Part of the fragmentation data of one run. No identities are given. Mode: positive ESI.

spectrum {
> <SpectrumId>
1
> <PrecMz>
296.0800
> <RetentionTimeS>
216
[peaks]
145.0651  40%; 237.1201  37%; 238.0887  39%; 239.0907  38%; 249.1246  40%; 251.1707  38%;
252.1048  57%; 253.1025  47%; 253.1922  84%; 254.0770  42%; 267.0995  45%; 268.0970  100%;
269.0770  51%; 269.1208  37%; 277.1594  84%; 278.1582  40%; 279.0681  42%; 279.1131  48%;
280.0948  97%; 280.1329  50%; 281.0824  60%; 281.1042  39%
}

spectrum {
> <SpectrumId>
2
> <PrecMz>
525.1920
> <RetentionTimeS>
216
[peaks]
140.1448  17%; 424.1825  7%; 464.1726  7%; 466.1888  8%; 480.2006  8%; 484.2012  7%;
485.1953  7%; 506.1771  12%; 506.2043  12%; 507.1623  17%; 507.1931  10%; 508.1483  10%;
508.1860  23%; 508.2165  10%; 508.2465  7%; 509.1584  9%; 509.1969  24%; 509.2350  8%;
510.1789  16%; 510.2013  8%; 510.2255  9%; 525.1989  100%
}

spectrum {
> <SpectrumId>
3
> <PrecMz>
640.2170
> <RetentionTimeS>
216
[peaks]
379.1211  35%; 448.1384  33%; 481.2315  35%; 505.1579  33%; 565.2759  51%; 594.2437  36%;
597.2667  34%; 607.1940  33%; 608.2080  33%; 621.2153  57%; 621.2511  70%; 622.2057  64%;
622.2394  44%; 622.2719  41%; 623.1660  43%; 623.2087  39%; 623.2374  36%; 624.1525  52%;
624.1976  33%; 624.2470  100%; 625.2193  78%; 625.2598  35%
}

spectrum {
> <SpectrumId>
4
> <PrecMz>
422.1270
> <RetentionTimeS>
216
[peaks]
348.1194  6%; 351.2117  7%; 362.1520  6%; 365.1421  8%; 378.1784  6%; 379.1619  9%;
380.1654  9%; 382.1756  6%; 382.2330  12%; 383.2401  100%; 384.2451  20%; 396.1843  7%;
403.1369  6%; 403.1675  8%; 404.1469  16%; 405.1251  7%; 405.1506  10%; 406.1304  11%;
406.1768  13%; 407.1521  20%; 408.1326  7%; 408.1746  7%
}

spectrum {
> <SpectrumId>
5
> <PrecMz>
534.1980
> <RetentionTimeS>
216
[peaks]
263.1723  38%; 291.1685  17%; 293.1851  13%; 422.2614  25%; 455.1515  11%; 474.1599  10%;
474.1960  10%; 475.1807  14%; 477.1929  11%; 487.2526  12%; 489.2396  12%; 515.1904  22%;
516.1786  42%; 516.2350  31%; 517.1594  12%; 517.2036  26%; 518.1607  15%; 518.2025  16%;
518.2231  26%; 518.2610  16%; 519.1959  11%; 534.1982  100%
}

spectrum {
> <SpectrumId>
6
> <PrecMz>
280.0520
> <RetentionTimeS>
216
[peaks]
201.0465  100%; 202.0515  10%; 235.0785  7%; 236.1173  9%; 237.0829  14%; 237.1116  7%;
238.0821  17%; 239.0730  9%; 239.1040  7%; 240.1065  8%; 251.0940  7%; 252.1028  13%;
253.0950  11%; 253.1109  7%; 254.0833  7%; 254.1181  13%; 262.0841  9%; 263.0742  6%;
263.0872  9%; 264.0815  8%; 265.0895  8%; 266.1086  8%
}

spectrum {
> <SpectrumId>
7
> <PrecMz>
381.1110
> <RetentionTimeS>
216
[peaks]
237.1254  24%; 322.1103  31%; 324.1222  37%; 335.1412  27%; 337.1574  28%; 338.1296  42%;
338.1480  33%; 339.1202  34%; 352.1133  26%; 355.1653  100%; 362.1106  34%; 362.1455  49%;
363.0807  25%; 363.1391  53%; 363.1884  27%; 364.1102  41%; 364.1347  31%; 364.1604  37%;
365.1290  28%; 365.1546  36%; 366.1310  47%; 366.1745  25%
}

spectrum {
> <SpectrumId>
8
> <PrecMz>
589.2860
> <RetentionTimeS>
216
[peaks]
287.1124  100%; 570.2368  54%; 571.1716  28%; 571.2084  35%; 572.1807  33%; 572.2310  36%;
573.2220  54%; 574.1987  69%; 574.2560  29%
}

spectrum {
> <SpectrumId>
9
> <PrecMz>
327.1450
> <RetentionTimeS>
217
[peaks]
251.1085  33%; 267.1025  30%; 268.0938  40%; 270.1125  43%; 280.0989  33%; 282.1146  42%;
283.1335  44%; 284.1241  55%; 295.1658  52%; 298.1076  31%; 300.1214  33%; 308.0981  30%;
308.1335  52%; 309.1192  43%; 310.0687  63%; 310.1079  100%; 311.1096  84%; 311.1448  48%;
311.1700  31%; 312.0813  34%; 312.1224  60%; 313.1281  42%
}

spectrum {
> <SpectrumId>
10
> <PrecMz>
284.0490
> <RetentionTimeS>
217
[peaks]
211.0780  42%; 226.0825  75%; 239.0699  43%; 240.1001  51%; 241.0997  100%; 242.0784  51%;
242.1219  46%; 243.0671  47%; 243.0980  42%; 244.0956  52%; 256.1036  52%; 256.1389  45%;
266.1202  84%; 267.0667  81%; 267.1060  58%; 267.1714  51%; 268.0573  63%; 268.0783  49%;
268.0977  92%; 268.1204  62%; 269.0836  51%; 269.1006  44%
}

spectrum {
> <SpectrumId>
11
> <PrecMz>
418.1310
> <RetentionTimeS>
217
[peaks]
154.0885  35%; 187.1497  35%; 202.0880  31%; 208.1347  36%; 340.2256  90%; 358.2364  70%;
362.1255  32%; 371.1270  30%; 374.1389  31%; 374.1641  31%; 376.1357  40%; 376.1684  45%;
376.2419  35%; 399.1415  44%; 400.1656  100%; 400.2473  71%; 401.1508  78%; 402.1375  64%;
402.1677  43%; 402.1957  31%; 403.1355  39%; 403.1622  37%
}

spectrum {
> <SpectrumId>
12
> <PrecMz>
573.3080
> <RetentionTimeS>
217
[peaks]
260.1302  33%; 382.1257  35%; 416.2757  39%; 428.2432  34%; 512.2397  35%; 513.1952  48%;
527.1823  31%; 530.2012  34%; 542.1982  30%; 544.1946  41%; 554.1647  36%; 554.2253  39%;
554.2462  35%; 555.1974  62%; 555.2239  71%; 555.2680  33%; 556.1686  68%; 556.2026  94%;
557.1892  71%; 557.2253  88%; 558.1841  33%; 558.2260  100%
}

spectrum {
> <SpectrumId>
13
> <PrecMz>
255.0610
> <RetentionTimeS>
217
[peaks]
198.0973  8%; 212.0769  10%; 212.1076  9%; 213.0576  19%; 213.0986  9%; 214.0874  12%;
215.0688  10%; 226.0881  14%; 227.0757  12%; 228.0829  9%; 228.1026  15%; 229.1271  9%;
237.0690  9%; 237.1077  9%; 238.0944  10%; 239.0594  8%; 239.0792  11%; 240.0632  11%;
240.1007  8%; 241.0528  12%; 241.0942  9%; 255.0629  100%
}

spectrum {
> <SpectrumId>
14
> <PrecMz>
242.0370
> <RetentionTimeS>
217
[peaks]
171.0810  18%; 187.1233  100%; 198.0715  26%; 199.0773  24%; 200.0717  31%; 201.0708  19%;
201.0877  22%; 202.0851  27%; 213.1056  27%; 214.0858  29%; 215.0670  23%; 215.0817  17%;
215.1150  16%; 216.0667  17%; 216.1010  20%; 224.0689  28%; 226.0542  31%; 226.0865  42%;
227.0842  18%; 229.0871  16%; 229.1002  23%; 230.0832  16%
}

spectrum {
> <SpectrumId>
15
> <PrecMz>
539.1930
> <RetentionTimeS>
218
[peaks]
145.0282  13%; 177.0506  19%; 191.0701  28%; 347.1133  17%; 364.1091  12%; 366.1290  10%;
481.1534  11%; 496.2098  15%; 510.2362  11%; 520.1895  23%; 520.2312  24%; 521.1758  39%;
521.2250  12%; 522.1555  16%; 522.1981  17%; 522.2292  14%; 523.1135  14%; 523.1904  22%;
523.2241  21%; 524.1641  19%; 524.2152  14%; 539.1972  100%
}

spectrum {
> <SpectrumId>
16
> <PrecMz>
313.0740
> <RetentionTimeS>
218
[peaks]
225.0887  58%; 253.0867  44%; 256.0999  49%; 258.1074  40%; 268.1051  50%; 269.1158  46%;
270.0794  40%; 270.1098  49%; 271.1031  57%; 272.0904  57%; 284.1304  40%; 285.1082  52%;
285.1631  62%; 294.0775  44%; 294.1152  61%; 295.0932  74%; 295.1173  69%; 295.1703  39%;
296.0898  100%; 296.1397  73%; 297.0787  64%; 298.1146  78%
}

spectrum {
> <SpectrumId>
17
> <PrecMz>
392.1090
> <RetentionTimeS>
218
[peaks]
322.1151  15%; 332.1304  21%; 347.1135  18%; 348.1219  17%; 349.1054  25%; 350.1365  19%;
351.1687  20%; 352.1099  28%; 353.1441  21%; 373.1492  22%; 374.1008  19%; 374.1228  16%;
374.1376  20%; 374.1631  23%; 375.1338  45%; 375.1801  17%; 376.1150  35%; 376.1481  44%;
377.1243  26%; 377.1564  15%; 378.1377  16%; 392.1061  100%
}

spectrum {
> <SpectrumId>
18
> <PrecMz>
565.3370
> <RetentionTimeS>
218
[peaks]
405.0759  47%; 435.1932  40%; 505.1980  62%; 507.1531  42%; 519.1689  56%; 523.2269  50%;
524.2507  53%; 534.2242  45%; 538.2074  41%; 539.2523  48%; 546.1872  85%; 547.2262  81%;
547.2581  43%; 548.1772  100%; 548.2068  79%; 548.2376  100%; 549.1772  40%; 549.2085  75%;
549.2425  42%; 550.1647  50%; 550.2151  92%; 551.2252  41%
}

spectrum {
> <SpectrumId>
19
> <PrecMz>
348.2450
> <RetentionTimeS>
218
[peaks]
236.0883  100%; 290.1099  34%; 303.1368  30%; 305.1111  34%; 306.1107  45%; 307.1078  33%;
308.1307  43%; 309.1129  45%; 310.1654  40%; 310.1796  45%; 320.1227  33%; 329.1196  33%;
329.1530  32%; 330.1040  55%; 331.1045  35%; 332.0983  30%; 332.1254  65%; 332.1611  52%;
333.1199  79%; 334.1056  72%; 334.1296  33%; 334.1515  35%
}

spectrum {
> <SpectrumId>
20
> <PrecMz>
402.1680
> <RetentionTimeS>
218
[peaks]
236.1159  29%; 246.1491  100%; 357.1155  20%; 357.1636  20%; 359.1664  23%; 361.1159  21%;
362.1375  23%; 362.1770  28%; 383.1627  19%; 384.1348  54%; 384.1919  22%; 385.1256  23%;
385.1468  39%; 386.1006  21%; 386.1316  39%; 386.1615  30%; 386.1930  21%; 387.1048  27%;
387.1335  32%; 387.1654  21%; 388.1157  25%; 388.1468  27%
}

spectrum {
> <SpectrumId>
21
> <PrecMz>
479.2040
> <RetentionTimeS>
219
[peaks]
418.1569  42%; 419.1497  52%; 433.1407  30%; 435.2192  32%; 436.1621  57%; 437.1587  43%;
440.2417  78%; 451.1700  29%; 460.1351  52%; 460.1746  64%; 460.2471  29%; 461.1302  42%;
461.1559  41%; 461.1815  51%; 461.2040  35%; 462.1526  100%; 462.1949  92%; 463.1414  44%;
463.1707  37%; 463.2056  71%; 464.1137  30%; 464.1771  97%
}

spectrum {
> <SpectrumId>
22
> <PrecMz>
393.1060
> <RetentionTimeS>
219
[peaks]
308.0872  38%; 349.1430  48%; 350.1405  45%; 351.1315  41%; 351.1597  36%; 352.1128  63%;
352.1525  44%; 353.1171  67%; 354.0960  93%; 355.1040  49%; 362.1359  37%; 374.1011  41%;
374.1348  49%; 375.1131  34%; 375.1350  41%; 376.1183  95%; 376.1482  79%; 377.1074  56%;
377.1318  35%; 377.1530  48%; 378.1309  100%; 378.1972  45%
}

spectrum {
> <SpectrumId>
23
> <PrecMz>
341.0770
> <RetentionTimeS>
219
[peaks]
269.0947  18%; 280.0971  22%; 281.1228  23%; 284.1294  30%; 296.0870  29%; 296.1316  19%;
297.0976  50%; 297.1321  100%; 298.1042  76%; 299.1086  35%; 312.1194  23%; 322.1037  58%;
322.1177  31%; 322.1478  33%; 323.1417  38%; 324.1267  69%; 324.1592  24%; 325.0888  19%;
325.1233  49%; 325.1505  27%; 326.0934  19%; 326.1338  21%
}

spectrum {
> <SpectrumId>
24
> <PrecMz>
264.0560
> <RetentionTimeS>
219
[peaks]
219.0796  20%; 220.1441  19%; 221.0680  25%; 221.0947  18%; 223.0871  40%; 225.1117  17%;
235.0817  29%; 235.1005  18%; 236.0715  20%; 236.0955  24%; 237.0941  37%; 238.0804  19%;
238.0966  36%; 240.0635  16%; 246.0774  24%; 247.1137  20%; 248.0761  42%; 249.0631  19%;
249.0959  25%; 250.0585  16%; 250.0857  19%; 264.0591  100%
}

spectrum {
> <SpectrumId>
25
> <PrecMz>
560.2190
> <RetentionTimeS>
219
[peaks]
402.2567  28%; 517.1961  9%; 518.1945  8%; 527.1971  10%; 529.1727  11%; 530.1700  9%;
531.1824  11%; 541.2003  23%; 541.2719  9%; 542.1863  34%; 542.2219  17%; 543.1507  14%;
543.1846  9%; 543.2161  17%; 543.2551  9%; 544.1722  34%; 544.2294  15%; 544.2689  11%;
545.1760  12%; 545.2124  21%; 545.2635  12%; 560.2127  100%
}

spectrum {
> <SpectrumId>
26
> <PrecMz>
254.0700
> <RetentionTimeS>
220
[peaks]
182.0949  39%; 185.0956  33%; 199.0726  44%; 209.1075  33%; 211.0682  33%; 212.0617  66%;
212.0782  39%; 212.1038  45%; 214.0853  48%; 226.0911  65%; 227.0710  73%; 227.0990  66%;
228.0838  43%; 228.1013  34%; 229.0811  39%; 230.1156  32%; 238.0565  45%; 238.0864  85%;
239.0708  100%; 239.0953  62%; 240.0695  53%; 240.0865  45%
}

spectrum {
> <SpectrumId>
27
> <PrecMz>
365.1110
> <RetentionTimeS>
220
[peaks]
257.1249  24%; 305.1320  13%; 306.1012  14%; 318.1099  12%; 320.1254  16%; 322.1097  18%;
322.1480  16%; 323.1092  19%; 327.1289  13%; 336.1210  17%; 346.1126  27%; 347.1049  17%;
347.1392  20%; 347.1565  14%; 348.1270  48%; 348.1671  19%; 349.1163  33%; 349.1523  40%;
350.1003  14%; 350.1418  35%; 351.1148  16%; 365.1159  100%
}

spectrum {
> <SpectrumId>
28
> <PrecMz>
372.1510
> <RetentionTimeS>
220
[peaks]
111.0568  23%; 166.0847  11%; 179.1173  31%; 207.1134  18%; 328.1251  13%; 329.1865  15%;
330.1785  12%; 331.1055  11%; 331.1888  18%; 340.1173  11%; 344.1039  14%; 353.1416  13%;
354.1290  13%; 354.1439  14%; 354.1696  16%; 355.0965  12%; 355.1642  18%; 356.1516  17%;
357.1248  18%; 357.1787  17%; 372.1542  100%
}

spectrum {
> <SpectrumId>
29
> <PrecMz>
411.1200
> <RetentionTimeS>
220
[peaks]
352.1117  58%; 365.1548  55%; 366.1343  49%; 366.1723  93%; 367.1631  52%; 378.1309  52%;
383.1576  87%; 383.1985  100%; 392.1451  89%; 392.1783  57%; 393.1422  71%; 393.1847  65%;
394.0987  48%; 394.1273  70%; 394.1479  51%; 394.1674  96%; 395.1428  67%; 395.1637  47%;
395.1833  43%; 396.1151  51%; 396.1490  87%; 396.1762  69%
}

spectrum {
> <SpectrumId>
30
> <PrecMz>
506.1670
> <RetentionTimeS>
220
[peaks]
316.1552  60%; 318.2251  40%; 446.1603  40%; 447.1541  45%; 448.1741  44%; 460.2040  39%;
462.1992  37%; 463.1516  34%; 463.2367  41%; 487.1569  51%; 487.2118  52%; 487.2502  35%;
488.1638  66%; 488.1982  51%; 488.2486  58%; 489.2071  100%; 489.2403  43%; 490.1633  67%;
490.1912  44%; 490.2161  63%; 490.2420  55%; 491.1729  69%
}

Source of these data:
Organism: Lecanicillium psalliotae
Mass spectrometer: Xevo TQ MS
Strain: H35
Medium: coffee
Study: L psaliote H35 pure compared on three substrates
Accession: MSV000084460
